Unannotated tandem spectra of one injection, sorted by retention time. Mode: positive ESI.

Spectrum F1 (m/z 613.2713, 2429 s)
**Intense (>30%)** 357.2843,358.2194,553.4248,595.7575
**Moderate (10-30%)** 239.2578,267.1960,356.1292,419.3670,547.1886,569.0682,594.8582,596.7178,603.3996,604.0343

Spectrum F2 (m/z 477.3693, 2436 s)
**Intense (>30%)** 459.4778,460.4422
**Moderate (10-30%)** 417.4399,421.3788,435.3886,441.3990
**Faint (<10%)** 207.1885,209.1994,255.1510,345.4231,389.3047,393.4756,448.4907,469.0234

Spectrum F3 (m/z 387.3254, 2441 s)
**Intense (>30%)** 201.1899
**Moderate (10-30%)** 331.2726,369.4151,370.4032
**Faint (<10%)** 173.1751,187.1921,202.1855,203.0990,217.2538,219.2065,247.2358,287.3533,327.3844,329.2771

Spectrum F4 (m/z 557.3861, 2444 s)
**Intense (>30%)** 539.3301,540.5322
**Moderate (10-30%)** 257.0886,436.6932,494.5203,499.4093,500.4635,501.4786,512.7435,521.5771,527.1036,546.4936,548.8821,549.5335

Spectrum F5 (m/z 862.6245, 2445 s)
**Intense (>30%)** 520.5220,844.6390
**Moderate (10-30%)** 803.6243
**Faint (<10%)** 538.5525,677.5438,679.5947,682.6479,700.7742,735.5170,774.5875,775.5870,786.5425,816.6786,853.3698

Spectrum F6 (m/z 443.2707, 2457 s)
**Intense (>30%)** 387.2584,425.3764
**Moderate (10-30%)** 388.2604
**Faint (<10%)** 233.0617,255.1343,317.2379,325.3719,331.3612,358.1429,361.3206,383.2850,384.9807,407.4514,426.3546

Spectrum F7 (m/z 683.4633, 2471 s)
**Intense (>30%)** 666.4999
**Moderate (10-30%)** 429.1999,665.8287
**Faint (<10%)** 207.1798,264.1800,309.3387,344.2639,503.7413,558.7654,598.2864,621.7919,625.4697,641.4687,667.6412

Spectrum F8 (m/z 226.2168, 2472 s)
**Intense (>30%)** 166.2089,208.1620
**Moderate (10-30%)** 123.0690,165.0145,167.1003,168.1317,184.1770,194.2335,198.2437
**Faint (<10%)** 109.0989,150.0580,151.1090,180.1348,190.2079

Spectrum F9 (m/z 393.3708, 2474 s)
**Intense (>30%)** 375.3678,376.2982,393.3672
**Moderate (10-30%)** 149.0365,149.9577,277.3427,280.1865,281.2302,333.2415
**Faint (<10%)** 113.0768,151.0740,290.2907,293.0670,384.4075

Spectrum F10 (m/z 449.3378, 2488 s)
**Intense (>30%)** 431.3773
**Moderate (10-30%)** 123.0830,244.1552,329.2655,376.3446,389.3341,391.0548,393.3312,404.3326,407.9612,413.4725,432.4321
**Faint (<10%)** 305.1988,421.2780

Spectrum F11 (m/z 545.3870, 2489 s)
**Intense (>30%)** 485.3677,487.4871,489.4992,500.4827,527.5225
**Moderate (10-30%)** 280.2114,413.4249,451.5135,461.2803,486.3856,501.3120,520.4141,523.3583,528.5399

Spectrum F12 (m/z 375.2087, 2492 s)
**Intense (>30%)** 319.1808
**Moderate (10-30%)** 359.1243
**Faint (<10%)** 135.1238,149.1786,189.1724,263.1180,270.3114,291.2104,293.3419,315.3003,318.2704,320.1977,357.4112,358.2418

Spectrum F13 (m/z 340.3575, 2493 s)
**Intense (>30%)** 268.2530,284.2704
**Moderate (10-30%)** 267.3117,322.3008,323.3442
**Faint (<10%)** 97.1147,124.0650,154.1348,250.2472,266.3032,286.3484,296.2677,298.1701,304.7818

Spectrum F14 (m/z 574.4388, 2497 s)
**Intense (>30%)** 311.2969,487.5156,489.2918,515.3311,530.0354,555.6228,556.5073,557.4282
**Moderate (10-30%)** 340.3834,518.3386,530.8673,532.2740,538.4088,539.3854

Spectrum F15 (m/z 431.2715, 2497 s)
**Intense (>30%)** 375.2081
**Moderate (10-30%)** 98.9840,319.1455,431.2701
**Faint (<10%)** 125.1326,149.0234,208.9530,210.9508,311.2939,312.2968,343.0150

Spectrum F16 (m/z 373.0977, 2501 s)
**Intense (>30%)** 287.0066,357.0673
**Moderate (10-30%)** 268.9963
**Faint (<10%)** 138.8817,179.8089,205.9376,246.9617,266.9998,267.9977,283.0487,285.0089,286.0097,301.0582,356.0734

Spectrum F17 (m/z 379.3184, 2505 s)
**Intense (>30%)** 361.4328
**Moderate (10-30%)** 151.0687,239.1720,253.2115,281.2744,295.3571,343.3880,362.2755
**Faint (<10%)** 125.0748,163.1348,197.0118,207.2208,221.2458,309.2749

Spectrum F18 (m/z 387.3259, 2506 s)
**Intense (>30%)** 201.1111
**Moderate (10-30%)** 173.1371,369.2682
**Faint (<10%)** 149.1462,197.1220,202.0760,203.2012,217.1723,219.2651,243.2182,329.3596,331.2233,351.6948,370.0855

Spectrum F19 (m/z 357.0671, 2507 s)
**Intense (>30%)** 287.0069,357.0677
**Moderate (10-30%)** 268.9965,285.0097,286.0101
**Faint (<10%)** 91.0573,128.9535,144.9292,185.0284,253.8040,266.9984,267.9995,270.9740,341.0359

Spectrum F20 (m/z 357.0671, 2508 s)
**Intense (>30%)** 269.0173,287.0378
**Moderate (10-30%)** 265.1989,267.1834,268.1770,271.0201,297.2509,339.3509,340.3515,341.4033
**Faint (<10%)** 269.7281,273.2955,286.1165,348.8300

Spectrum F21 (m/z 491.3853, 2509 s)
**Intense (>30%)** 433.4909,473.4715
**Moderate (10-30%)** 179.0551,193.1543,406.2165,431.4409,447.1284,474.3680
**Faint (<10%)** 351.4290,371.3920,379.4684,432.4538,435.4595,463.4908

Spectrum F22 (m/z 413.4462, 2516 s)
**Intense (>30%)** 301.1407
**Moderate (10-30%)** 171.0051,189.0161,302.1442
**Faint (<10%)** 95.0560,165.0343,293.9868,328.8350

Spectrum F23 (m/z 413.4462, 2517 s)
**Intense (>30%)** 301.2023,395.3102
**Moderate (10-30%)** 170.9527,247.1691,302.1393,353.2315,396.3798
**Faint (<10%)** 255.2042,269.3372,325.1754,329.0881,355.3013,369.4509,371.1757

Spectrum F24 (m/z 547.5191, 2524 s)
**Intense (>30%)** 210.1028,530.5375
**Moderate (10-30%)** 227.1433
**Faint (<10%)** 133.0322,209.1543,211.0490,438.8323,487.5051,512.6160,513.5470,529.4949,531.5562,547.5139

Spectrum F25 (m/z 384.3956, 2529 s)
**Intense (>30%)** 310.3100,366.3732
**Moderate (10-30%)** 323.3316
**Faint (<10%)** 106.0950,108.8997,128.9535,154.8258,163.0501,219.8759

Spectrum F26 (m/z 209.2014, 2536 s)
**Intense (>30%)** 167.1761,182.1476,191.1228
**Moderate (10-30%)** 149.1195
**Faint (<10%)** 55.0546,90.9698,100.0442,103.0547,107.1324,109.0132,139.1437,163.1736,167.9955,173.1109

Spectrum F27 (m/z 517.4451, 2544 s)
**Intense (>30%)** 405.3535
**Moderate (10-30%)** 363.3577,502.4786
**Faint (<10%)** 251.1641,406.2505,445.4571,461.3610,499.5182

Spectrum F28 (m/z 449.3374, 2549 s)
**Intense (>30%)** 431.4516
**Moderate (10-30%)** 383.4736,391.2202,393.3273,413.4406,432.4313
**Faint (<10%)** 281.3394,291.2686,349.2783,365.1772,376.3477,392.4610,403.4607,419.6714

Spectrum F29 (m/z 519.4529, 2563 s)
**Intense (>30%)** 406.4026,407.3618,501.5295,519.4591
**Moderate (10-30%)** 364.2948,365.3826,504.4719
**Faint (<10%)** 405.4379,447.6591,459.2841,461.5425,475.8374,483.5594,502.4389

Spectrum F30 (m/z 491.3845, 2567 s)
**Intense (>30%)** 473.4438
**Moderate (10-30%)** 431.2949,433.3460,435.3452,447.6537,474.3654,483.3578
**Faint (<10%)** 233.2683,243.2354,293.2339,319.3044,361.2034,363.2653,455.4086

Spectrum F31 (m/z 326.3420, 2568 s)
**Intense (>30%)** 251.0212,308.3398,309.3093
**Moderate (10-30%)** 183.1300,215.2502,266.0596,267.1019,273.3393
**Faint (<10%)** 85.0587,98.9148,132.0595,241.2320,264.2445,316.7144

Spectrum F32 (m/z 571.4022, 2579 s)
**Intense (>30%)** 553.5546,554.6739
**Moderate (10-30%)** 393.1871,513.4530,562.7634
**Faint (<10%)** 286.3376,309.2503,442.4367,483.5414,489.4050,497.3900,501.6110,549.4988,552.2033

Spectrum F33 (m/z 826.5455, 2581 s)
**Intense (>30%)** 184.0576,739.4621,741.5713,767.7233,808.6721
**Moderate (10-30%)** 441.2583,607.5753,627.6144,641.7413,721.6119,766.8502,768.8890,778.1837,790.6820

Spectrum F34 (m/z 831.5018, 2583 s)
**Intense (>30%)** 282.9592
**Moderate (10-30%)** 549.5603,571.5229
**Faint (<10%)** 203.0026,264.9895,413.2502,589.5321,646.7818,772.5298,774.5595,813.5724,814.4302

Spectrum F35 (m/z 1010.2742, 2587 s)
**Intense (>30%)** 636.2486,654.2475
**Moderate (10-30%)** 340.0090
**Faint (<10%)** 251.1173,279.1811,608.3650,618.3151,655.0181,656.0625,658.5098,660.3866,925.6567,991.7397,993.1107

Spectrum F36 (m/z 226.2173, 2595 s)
**Intense (>30%)** 166.1586,167.1397,208.2138
**Moderate (10-30%)** 72.0268,125.0870,141.1607,155.0510,169.2031,209.1806
**Faint (<10%)** 127.9444,136.0495,150.1638,194.2032,198.2478

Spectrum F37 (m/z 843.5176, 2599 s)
**Intense (>30%)** 184.0735,505.2325
**Moderate (10-30%)** 120.9661,195.0031,339.2886,385.2739,407.2547,425.2660,459.2488,487.2203
**Faint (<10%)** 95.0848,97.1008,121.1010,176.9924

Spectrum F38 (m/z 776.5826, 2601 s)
**Intense (>30%)** 183.9645,758.5981
**Moderate (10-30%)** 591.6661
**Faint (<10%)** 184.9397,512.3920,616.8500,629.4585,652.7693,653.7454,689.5424,690.7767,703.5375,734.7973,759.4877

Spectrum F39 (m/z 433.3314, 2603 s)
**Intense (>30%)** 85.0341,126.9972,140.9956,275.0582,289.0787
**Moderate (10-30%)** 99.0583,293.1295,307.1419
**Faint (<10%)** 148.9968,287.8328,320.9165,322.9110,415.2972,416.2700

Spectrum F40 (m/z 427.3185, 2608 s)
**Intense (>30%)** 269.1515,307.2965,315.1034,409.3101
**Moderate (10-30%)** 129.0201,185.1235,217.1042,287.1817,410.3316
**Faint (<10%)** 110.9578,189.2052,253.1232,324.3575,383.2246

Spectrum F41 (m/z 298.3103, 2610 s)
**Intense (>30%)** 280.2167,281.2105
**Moderate (10-30%)** 154.1177,170.0922,179.0790,210.1403,220.1101,224.2740,239.1674,253.7406,256.1428,256.9492
**Faint (<10%)** 191.1064,226.0275

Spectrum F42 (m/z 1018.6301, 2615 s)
**Intense (>30%)** 856.6907,857.6746

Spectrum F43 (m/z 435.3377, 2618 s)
**Intense (>30%)** 141.1157,291.1944,417.4187
**Moderate (10-30%)** 127.0776,128.1520,142.1315,276.1189,277.2019,289.2051,290.2124,294.2153,323.0452,324.8688,393.4203

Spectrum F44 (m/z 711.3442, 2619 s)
**Intense (>30%)** 694.3414
**Moderate (10-30%)** 652.5150,693.5316
**Faint (<10%)** 184.1145,185.1338,449.0703,475.3921,575.6228,624.3468,626.5284,651.5876,653.6971,654.5665,655.5321

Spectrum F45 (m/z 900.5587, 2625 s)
**Intense (>30%)** 627.4236,815.5000,826.6820,840.7133,841.7529,842.7202,856.0088,858.5229,882.5831,883.6691
**Moderate (10-30%)** 600.5015,617.4999,640.6533,856.6674

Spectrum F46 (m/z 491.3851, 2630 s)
**Intense (>30%)** 473.4653
**Moderate (10-30%)** 270.2948,417.5078,431.3921,435.3896,446.3669,455.4270
**Faint (<10%)** 419.3186,433.3717,434.3970,443.4446,449.4515,474.5077,482.9760

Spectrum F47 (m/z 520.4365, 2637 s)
**Intense (>30%)** 502.3935,503.4345
**Faint (<10%)** 329.1747,337.3307,338.3627,364.7202,394.8595,445.3355,460.3744,462.3110,474.7615,478.6944,511.3211,512.0789

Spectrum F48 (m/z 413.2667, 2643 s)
**Intense (>30%)** 301.1407,395.4350
**Moderate (10-30%)** 255.3114,269.1644,302.1842,353.2873,357.2982,377.3209
**Faint (<10%)** 259.1898,283.2588,313.3194,354.8203,396.2943,399.1907

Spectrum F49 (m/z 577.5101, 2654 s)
**Intense (>30%)** 237.1759,238.2483,265.2738,266.2647,519.3513,559.5790,560.5821,569.2449
**Moderate (10-30%)** 123.1107,219.1937,322.3938,521.6995,533.6208,541.4366

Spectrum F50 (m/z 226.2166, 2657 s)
**Intense (>30%)** 72.0513,166.1523,180.2157,209.2597
**Moderate (10-30%)** 99.1114,128.9384,138.1337,141.1833,150.1094,152.8925,178.2097,183.0752,184.8997,210.0472

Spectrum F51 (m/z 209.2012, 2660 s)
**Intense (>30%)** 191.2434
**Moderate (10-30%)** 135.0087,139.1524,149.1848,151.1265,182.2174
**Faint (<10%)** 101.0634,121.0790,138.0835,140.8948,163.1953,173.0910,177.0892,181.0623

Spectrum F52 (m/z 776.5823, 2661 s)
**Intense (>30%)** 184.0179
**Moderate (10-30%)** 591.6451,689.6796,758.8108
**Faint (<10%)** 184.8737,575.6323,652.7570,668.7473,690.9932,717.6547,730.7876,734.5607,736.7214,759.7545

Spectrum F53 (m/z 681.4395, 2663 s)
**Intense (>30%)** 511.2269,558.6215,587.4588,623.6021,625.5697,663.4979,673.4208
**Moderate (10-30%)** 321.1711,483.5056,497.5434,546.1045,615.5609,622.4731,664.6305

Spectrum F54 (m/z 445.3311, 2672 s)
**Intense (>30%)** 138.9827,141.1113,289.2459,307.1237,429.0576
**Moderate (10-30%)** 98.9693,287.1582,305.1243,427.4840
**Faint (<10%)** 82.9991,148.9297,166.9391,430.3844,437.0581

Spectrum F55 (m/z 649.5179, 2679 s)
**Intense (>30%)** 339.3333,631.6243
**Moderate (10-30%)** 141.0487,155.0758,169.0878,171.0883,183.1440,251.2249,265.2484,321.3759,367.3348,526.7906,593.5472,632.4975

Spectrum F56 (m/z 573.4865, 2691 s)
**Intense (>30%)** 341.4201,555.6677
**Moderate (10-30%)** 233.2140,289.2495,517.4387
**Faint (<10%)** 145.0259,309.3457,363.2702,419.2437,475.5132,497.4766,499.5047,515.4551,556.7239

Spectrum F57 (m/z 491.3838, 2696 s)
**Intense (>30%)** 473.4131
**Moderate (10-30%)** 431.5082,433.4205,446.4004,474.3052
**Faint (<10%)** 239.1759,270.2379,341.3658,403.1445,417.2540,434.2729,449.4880,465.1254,482.5689

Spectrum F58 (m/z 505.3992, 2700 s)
**Intense (>30%)** 487.4809
**Moderate (10-30%)** 407.4756,447.4389,488.6620,496.6976
**Faint (<10%)** 294.3537,307.3588,329.2796,387.2297,405.4055,431.4109,445.3719,469.5208,477.5551

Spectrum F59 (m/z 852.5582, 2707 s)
**Intense (>30%)** 765.7243,804.8802,818.7889,834.8027
**Moderate (10-30%)** 184.1124,287.0314,463.4846,616.0369,710.0855,712.6299,767.6246,793.7975,794.7217,800.5074

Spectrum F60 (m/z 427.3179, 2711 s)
**Intense (>30%)** 269.1935,409.4735
**Moderate (10-30%)** 111.0848,129.0405,185.1600,287.3148,315.3594,343.2939,353.3828
**Faint (<10%)** 217.1923,371.4263,383.9751,385.3981,410.4502

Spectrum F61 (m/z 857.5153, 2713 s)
**Intense (>30%)** 283.0000,575.6023,597.5915
**Faint (<10%)** 265.0534,283.8652,441.3772,603.5410,615.6360,839.3208,857.5136

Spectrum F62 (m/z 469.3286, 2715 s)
**Intense (>30%)** 329.1654,451.4911,452.4017
**Moderate (10-30%)** 330.2929,409.3498
**Faint (<10%)** 170.9099,231.0867,287.2907,343.2340,395.4144,422.3935,423.4254,425.8865,461.4998

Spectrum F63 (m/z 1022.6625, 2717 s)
**Intense (>30%)** 518.5794,879.6523,903.7406,1004.9471
**Moderate (10-30%)** 266.8999,428.7502,537.1912,779.0135,860.7048,935.9545,937.1972,962.9763,964.6852
**Faint (<10%)** 937.8566

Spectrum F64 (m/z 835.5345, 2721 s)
**Intense (>30%)** 650.6683,748.7238,776.7014
**Moderate (10-30%)** 184.0520,497.2787,750.5516,775.3366,817.6596
**Faint (<10%)** 477.2368,505.1873,575.7172,635.5336,751.3370,777.3757

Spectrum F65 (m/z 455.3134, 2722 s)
**Intense (>30%)** 315.3132,395.2531,410.7802,437.4511,438.3759,446.7552
**Moderate (10-30%)** 175.1024,278.2402,329.1674,355.8077,397.1969,409.4425,419.3292,447.3910

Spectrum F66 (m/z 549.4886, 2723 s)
**Intense (>30%)** 341.3382,493.3097
**Faint (<10%)** 135.1057,219.2407,237.2203,239.2556,313.2907,437.2991,489.5367,491.4221,494.3354,531.5864,532.4974,541.2238

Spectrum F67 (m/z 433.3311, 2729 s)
**Intense (>30%)** 85.0350,127.0092,141.0608,148.9521,275.1080,289.0660
**Moderate (10-30%)** 99.1193,293.2411,307.1711,415.4264
**Faint (<10%)** 274.1438,320.9317,322.9585,416.3823

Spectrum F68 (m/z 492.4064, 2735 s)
**Intense (>30%)** 448.3707
**Moderate (10-30%)** 447.5087
**Faint (<10%)** 308.3245,419.3744,433.4662,435.4882,437.3713,446.7539,449.2404,457.5131,476.4968

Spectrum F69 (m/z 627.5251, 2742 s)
**Intense (>30%)** 339.2848,340.2979,341.2966
**Faint (<10%)** 203.2122,204.1654,205.2195,269.2831,270.1740,271.2836,314.3770,345.3091,394.3738,571.6367,609.5384

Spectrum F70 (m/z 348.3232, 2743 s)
**Intense (>30%)** 285.3011,288.3522,340.1573
**Moderate (10-30%)** 84.0827,110.0673,138.8727,211.0198,223.2380,246.2610,278.3163,286.2391,303.1794,306.2253,312.3676

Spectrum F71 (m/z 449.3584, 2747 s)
**Intense (>30%)** 85.1093,140.9954,142.0670,290.2007,291.1422,308.1409,309.1881,431.3725
**Moderate (10-30%)** 86.0969,99.0828,143.1315,289.0435,307.1795,391.4607

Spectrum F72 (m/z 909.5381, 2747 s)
**Intense (>30%)** 283.0190
**Moderate (10-30%)** 284.0223,285.0230
**Faint (<10%)** 203.0530,265.0082,339.2888,340.2924,625.5187,626.5210,627.5258,647.4978,648.5035,649.5073,667.5215

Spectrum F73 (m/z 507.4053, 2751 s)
**Intense (>30%)** 489.5776
**Moderate (10-30%)** 447.4919,448.4791,490.4215
**Faint (<10%)** 225.0924,253.0613,271.0407,391.4339,393.3973,433.3661,449.4552,451.4180,461.4905,471.8345

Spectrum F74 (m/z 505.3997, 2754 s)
**Intense (>30%)** 487.5763
**Moderate (10-30%)** 407.3622,445.5148,449.4091
**Faint (<10%)** 149.1307,207.0575,263.1958,299.1116,420.3207,447.4681,448.3859,461.4675,473.5646,476.5464

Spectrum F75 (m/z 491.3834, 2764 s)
**Intense (>30%)** 473.4945
**Moderate (10-30%)** 431.3912,433.4517,446.5021,474.4363
**Faint (<10%)** 235.0629,277.2278,317.6698,367.4085,374.0778,432.3382,445.3412,447.4564,455.5041

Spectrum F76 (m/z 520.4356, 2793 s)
**Intense (>30%)** 447.4329,502.5448,503.4637
**Moderate (10-30%)** 485.5608
**Faint (<10%)** 193.1896,264.2725,312.2933,331.2731,388.4566,457.0092,475.4471,478.7004,484.5020,512.7087

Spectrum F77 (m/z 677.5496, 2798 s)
**Intense (>30%)** 184.0733
**Moderate (10-30%)** 185.0768,186.0776
**Faint (<10%)** 124.9996

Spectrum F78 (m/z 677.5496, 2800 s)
**Intense (>30%)** 183.9921,184.9951
**Moderate (10-30%)** 185.9625,659.6072

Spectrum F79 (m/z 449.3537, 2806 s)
**Intense (>30%)** 85.0466,141.0259,142.0564,289.1133,290.1675,291.1467,308.1661,309.1859
**Moderate (10-30%)** 86.1050,99.0494,100.0729,143.0508,307.2141
**Faint (<10%)** 148.9905

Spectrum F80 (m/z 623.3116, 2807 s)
**Intense (>30%)** 267.3043,321.9965,606.3418
**Moderate (10-30%)** 605.6870
**Faint (<10%)** 137.0404,151.0644,249.2343,547.1338,567.4494,604.5300

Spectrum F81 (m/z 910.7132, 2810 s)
**Intense (>30%)** 648.5984,649.7364,650.7497,651.7720,826.5221
**Moderate (10-30%)** 369.4505,628.7651,669.6815,697.6354,809.0915,825.8054,852.8318,866.8510,893.0161

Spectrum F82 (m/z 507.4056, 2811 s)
**Intense (>30%)** 489.6681
**Moderate (10-30%)** 409.5020,447.4639
**Faint (<10%)** 225.0414,243.0186,253.1731,283.1045,393.4092,419.3573,446.6624,451.4644,464.7047,471.4831,490.7122

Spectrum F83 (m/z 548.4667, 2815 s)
**Intense (>30%)** 493.4218,530.5834,531.4780
**Moderate (10-30%)** 137.1244,237.2530,313.2767,348.4131,489.4754
**Faint (<10%)** 270.2526,358.3464,488.5505,503.5513,512.5123,540.0512

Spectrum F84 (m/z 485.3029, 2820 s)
**Intense (>30%)** 359.3342,423.1616,425.5044,427.4671,466.4944,468.5182
**Moderate (10-30%)** 148.9871,191.1601,238.1301,333.4051,382.8068,394.2947,400.4350,450.4237

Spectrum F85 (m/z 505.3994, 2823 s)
**Intense (>30%)** 460.3818,487.4995
**Moderate (10-30%)** 123.0957,136.0871,181.2151,254.0894,295.2301,336.6774,423.1439,435.4482,446.6895,447.4629,463.7781,469.6787

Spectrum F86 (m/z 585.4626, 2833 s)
**Intense (>30%)** 567.6741,568.5567
**Moderate (10-30%)** 318.2260,341.0887,427.2544,458.6998,508.5003,525.5082,529.5036,576.5040
**Faint (<10%)** 361.1660,500.4893,541.6381,542.3621

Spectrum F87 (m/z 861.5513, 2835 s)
**Intense (>30%)** 601.6725,676.7099,802.6316,843.6639
**Moderate (10-30%)** 414.3173,470.5482,471.4578,505.3444,535.9700,537.5600,675.5479,776.6163,801.6425,844.5966

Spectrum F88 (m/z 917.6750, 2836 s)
**Intense (>30%)** 469.4189,470.4189,471.4139
**Moderate (10-30%)** 286.9610
**Faint (<10%)** 857.5657,858.7048,881.7305,899.8536,900.8073

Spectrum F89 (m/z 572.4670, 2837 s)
**Intense (>30%)** 425.4539,433.3162,545.4751,554.5560,555.4603,563.7099
**Moderate (10-30%)** 299.1591,303.2638,349.3882,499.4344,512.4699,527.4273,536.7471,537.5280

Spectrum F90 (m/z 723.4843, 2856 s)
**Intense (>30%)** 184.0733,540.4745
**Moderate (10-30%)** 146.9814,664.4615
**Faint (<10%)** 103.0402,129.8914,149.8184,157.9373,185.0757,258.8669,301.2635,478.9928,541.2790,585.7206

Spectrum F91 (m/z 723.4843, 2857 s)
**Intense (>30%)** 664.5481,665.4941
**Moderate (10-30%)** 184.0340,538.6091,599.5588,705.4367
**Faint (<10%)** 185.0023,364.3837,541.5437,600.2469,625.5874,663.2016,688.4760,706.5714

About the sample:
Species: Homo sapiens
MS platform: LTQ Orbitrap Velos
Preparation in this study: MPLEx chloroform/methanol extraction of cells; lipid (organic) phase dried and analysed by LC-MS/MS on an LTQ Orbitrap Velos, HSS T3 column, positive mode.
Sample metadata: time: 48 h; material: primary lung fibroblasts; method: lipidomics LC-MS/MS, positive mode, HSS T3, LTQ Orbitrap Velos; treatment: icMERS-CoV infection
Dataset: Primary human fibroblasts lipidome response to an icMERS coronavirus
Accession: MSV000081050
